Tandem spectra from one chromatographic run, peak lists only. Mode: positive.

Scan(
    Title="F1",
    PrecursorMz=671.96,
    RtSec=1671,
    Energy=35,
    data=[(336.37,36),(411.37,100),(489.22,34),(490.15,61),(548.90,41),(597.29,39),(612.76,80),(649.08,45),(653.21,71),(654.12,54)]
)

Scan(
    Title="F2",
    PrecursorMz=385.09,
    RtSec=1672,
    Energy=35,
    data=[(259.00,11),(264.95,5),(276.99,41),(294.96,75),(306.79,7),(325.00,37),(330.99,6),(337.00,10),(348.97,55),(367.02,100)]
)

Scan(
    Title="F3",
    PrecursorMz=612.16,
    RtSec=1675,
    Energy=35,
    data=[(233.15,6),(251.08,6),(334.07,5),(335.21,6),(336.09,44),(380.12,12),(447.12,4),(465.26,22),(483.16,100),(594.13,12)]
)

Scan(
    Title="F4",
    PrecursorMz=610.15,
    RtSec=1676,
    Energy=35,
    data=[(230.99,15),(306.05,14),(317.01,9),(334.03,100),(463.11,5),(481.17,33),(592.18,12)]
)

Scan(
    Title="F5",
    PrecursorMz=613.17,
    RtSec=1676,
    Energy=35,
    data=[(234.19,6),(336.09,30),(337.06,27),(380.33,12),(381.21,11),(465.15,10),(466.24,20),(483.15,42),(484.24,100),(595.23,23)]
)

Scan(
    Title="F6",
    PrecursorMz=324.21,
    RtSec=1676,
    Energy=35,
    data=[(212.05,2),(268.17,100)]
)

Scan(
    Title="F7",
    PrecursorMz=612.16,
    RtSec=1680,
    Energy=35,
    data=[(233.15,4),(251.05,6),(318.15,3),(333.94,2),(336.09,40),(380.19,14),(447.27,4),(465.15,20),(483.13,100),(594.24,13)]
)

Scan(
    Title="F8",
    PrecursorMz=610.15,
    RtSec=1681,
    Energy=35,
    data=[(231.04,15),(288.85,2),(306.14,18),(317.12,9),(334.04,100),(463.24,5),(481.16,23),(589.56,2),(592.29,11),(593.34,2)]
)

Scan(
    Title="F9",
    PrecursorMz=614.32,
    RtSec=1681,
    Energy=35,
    data=[(234.96,6),(251.02,8),(336.20,8),(338.20,31),(380.31,6),(381.95,12),(467.03,30),(483.96,14),(485.23,100),(596.31,13)]
)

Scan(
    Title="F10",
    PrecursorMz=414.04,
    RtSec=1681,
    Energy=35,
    data=[(185.05,4),(251.02,21),(252.19,5),(293.95,6),(301.23,5),(306.10,4),(309.23,5),(324.01,100),(383.27,4),(395.89,25)]
)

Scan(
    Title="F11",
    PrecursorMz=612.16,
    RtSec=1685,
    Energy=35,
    data=[(233.03,5),(251.09,5),(318.06,4),(319.13,3),(336.04,38),(380.16,14),(447.20,4),(465.13,25),(483.15,100),(594.19,12)]
)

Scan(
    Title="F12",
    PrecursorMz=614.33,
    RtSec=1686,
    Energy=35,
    data=[(336.15,10),(337.05,9),(338.16,36),(382.16,7),(466.24,9),(467.07,28),(483.15,9),(484.46,24),(485.18,100),(596.21,10)]
)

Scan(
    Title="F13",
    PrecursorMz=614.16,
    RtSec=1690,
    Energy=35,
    data=[(336.05,8),(336.99,10),(338.09,26),(380.11,7),(466.17,8),(467.14,19),(483.16,13),(484.17,27),(485.13,100),(596.20,11)]
)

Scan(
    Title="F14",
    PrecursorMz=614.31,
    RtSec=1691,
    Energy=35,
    data=[(251.08,5),(336.13,5),(338.07,32),(380.07,7),(382.18,9),(467.22,24),(483.14,8),(484.32,19),(485.22,100),(596.20,15)]
)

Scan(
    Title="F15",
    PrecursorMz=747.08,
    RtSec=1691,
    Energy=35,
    data=[(336.17,64),(560.73,97),(585.31,68),(649.20,59),(673.84,61),(685.54,55),(692.29,73),(725.70,96),(727.95,52),(737.15,100)]
)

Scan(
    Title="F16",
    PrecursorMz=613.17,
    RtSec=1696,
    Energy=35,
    data=[(251.01,8),(336.07,31),(337.12,23),(380.14,8),(381.16,9),(465.21,14),(466.13,21),(483.16,54),(484.19,100),(595.28,14)]
)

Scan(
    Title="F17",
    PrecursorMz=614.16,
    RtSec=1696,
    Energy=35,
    data=[(320.16,7),(336.04,7),(337.08,7),(338.09,26),(380.21,7),(467.16,24),(483.31,10),(484.24,27),(485.24,100),(596.30,15)]
)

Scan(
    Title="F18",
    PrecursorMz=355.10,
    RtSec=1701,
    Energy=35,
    data=[(144.96,4),(162.94,100),(337.05,4)]
)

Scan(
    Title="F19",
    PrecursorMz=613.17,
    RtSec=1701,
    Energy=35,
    data=[(251.00,5),(336.15,24),(337.22,23),(380.24,9),(381.21,8),(465.16,9),(466.21,22),(483.18,34),(484.22,100),(595.28,10)]
)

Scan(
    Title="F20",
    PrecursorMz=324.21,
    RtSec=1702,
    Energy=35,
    data=[(212.12,3),(268.12,100)]
)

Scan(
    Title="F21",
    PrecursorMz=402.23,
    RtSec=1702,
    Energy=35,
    data=[(132.96,3),(177.01,2),(195.12,100)]
)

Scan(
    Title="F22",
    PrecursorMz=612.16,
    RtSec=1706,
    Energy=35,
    data=[(233.02,6),(251.09,5),(318.06,5),(336.09,38),(380.24,13),(447.23,4),(465.18,29),(482.63,5),(483.26,100),(594.18,12)]
)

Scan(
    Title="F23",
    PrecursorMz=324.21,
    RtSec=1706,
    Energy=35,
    data=[(212.14,3),(268.14,100)]
)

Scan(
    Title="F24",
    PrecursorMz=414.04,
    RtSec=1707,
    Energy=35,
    data=[(251.08,3),(294.04,6),(301.14,12),(305.93,2),(324.00,100),(352.11,2),(377.70,3),(395.17,4),(396.01,17)]
)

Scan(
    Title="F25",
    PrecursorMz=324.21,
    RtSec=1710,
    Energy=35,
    data=[(212.06,3),(268.14,100)]
)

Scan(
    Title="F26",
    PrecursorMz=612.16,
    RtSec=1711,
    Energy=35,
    data=[(216.09,3),(232.97,6),(250.99,5),(318.16,4),(336.17,41),(380.22,13),(447.19,5),(465.21,30),(483.12,100),(594.26,10)]
)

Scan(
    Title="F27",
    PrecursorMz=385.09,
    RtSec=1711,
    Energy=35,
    data=[(259.00,12),(264.86,5),(276.98,44),(294.97,83),(307.02,8),(325.04,32),(330.97,6),(336.96,12),(349.01,47),(366.99,100)]
)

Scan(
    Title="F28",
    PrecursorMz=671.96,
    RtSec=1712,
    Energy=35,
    data=[(364.44,52),(523.39,44),(526.42,95),(537.20,100),(592.34,41),(597.14,65),(625.91,50),(638.72,52),(653.23,61),(662.60,67)]
)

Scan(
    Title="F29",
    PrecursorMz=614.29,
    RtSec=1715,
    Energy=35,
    data=[(338.20,33),(449.18,13),(465.24,10),(467.28,19),(483.21,10),(484.51,17),(485.24,100),(552.38,10),(596.12,34),(597.22,16)]
)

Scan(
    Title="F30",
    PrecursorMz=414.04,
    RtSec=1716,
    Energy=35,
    data=[(293.98,6),(301.17,7),(306.03,3),(324.04,100),(351.25,3),(367.54,2),(378.08,5),(395.17,2),(395.95,20),(404.80,4)]
)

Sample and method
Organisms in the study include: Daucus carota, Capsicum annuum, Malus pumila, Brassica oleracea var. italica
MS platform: LTQ-FT (Thermo Fisher Scientific)
Sample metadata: organism: Malus pumila; tissue: fruit; isolate: KDRI2022_SE62_KP001
Project: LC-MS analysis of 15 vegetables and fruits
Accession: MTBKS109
